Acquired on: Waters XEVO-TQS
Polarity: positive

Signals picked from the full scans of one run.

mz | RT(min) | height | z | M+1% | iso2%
760.171 | 13.13 | 8.4e6 | - | - | -
334.948 | 13.18 | 8.3e6 | - | - | -
430.137 | 13.24 | 9.2e6 | - | - | -
750.762 | 13.24 | 8.0e6 | - | - | -
569.875 | 13.24 | 7.8e6 | - | - | -
760.235 | 13.24 | 7.7e6 | - | - | -
430.457 | 13.29 | 8.1e6 | - | - | -
335.076 | 13.29 | 7.2e6 | - | - | -
363.242 | 13.39 | 1.0e7 | - | - | -
430.201 | 13.50 | 9.9e6 | - | - | -
430.265 | 13.50 | 8.5e6 | - | - | -
570.899 | 13.50 | 8.0e6 | - | - | -
686.499 | 13.50 | 7.6e6 | - | - | -
335.012 | 13.55 | 7.3e6 | - | - | -
363.114 | 13.66 | 7.7e6 | - | - | -
325.857 | 13.71 | 9.4e6 | - | - | -
686.947 | 13.71 | 8.5e6 | - | - | -
686.691 | 13.71 | 7.8e6 | - | - | -
542.670 | 13.76 | 7.3e6 | - | - | -
687.075 | 13.82 | 9.3e6 | - | - | -
182.968 | 13.82 | 9.0e6 | - | - | -
571.347 | 13.82 | 7.7e6 | - | - | -
335.204 | 13.82 | 7.3e6 | - | - | -
389.040 | 13.92 | 8.4e6 | - | - | -
760.107 | 13.97 | 8.9e6 | - | - | -
141.674 | 13.97 | 8.4e6 | - | - | -
687.203 | 13.97 | 7.6e6 | - | - | -
142.186 | 14.03 | 1.1e7 | - | - | -
123.747 | 14.03 | 9.0e6 | - | - | -
388.912 | 14.03 | 7.9e6 | - | - | -
686.563 | 14.03 | 7.7e6 | - | - | -
268.626 | 14.08 | 8.0e6 | - | - | -
430.265 | 14.13 | 8.4e6 | - | - | -
335.332 | 14.13 | 8.1e6 | - | - | -
759.467 | 14.19 | 9.5e6 | - | - | -
164.914 | 14.19 | 7.7e6 | - | - | -
571.219 | 14.19 | 7.5e6 | - | - | -
612.313 | 14.24 | 8.7e6 | - | - | -
430.009 | 14.24 | 7.9e6 | - | - | -
612.377 | 14.24 | 7.5e6 | - | - | -
124.259 | 14.29 | 8.4e6 | - | - | -
388.976 | 14.34 | 8.3e6 | - | - | -
389.361 | 14.40 | 1.0e7 | - | - | -
183.096 | 14.40 | 8.7e6 | - | - | -
535.757 | 14.40 | 7.8e6 | - | - | -
123.875 | 14.50 | 1.0e7 | - | - | -
759.915 | 14.50 | 8.3e6 | - | - | -
362.986 | 14.66 | 9.3e6 | - | - | -
388.784 | 14.71 | 8.7e6 | - | - | -
570.963 | 14.71 | 7.7e6 | - | - | -
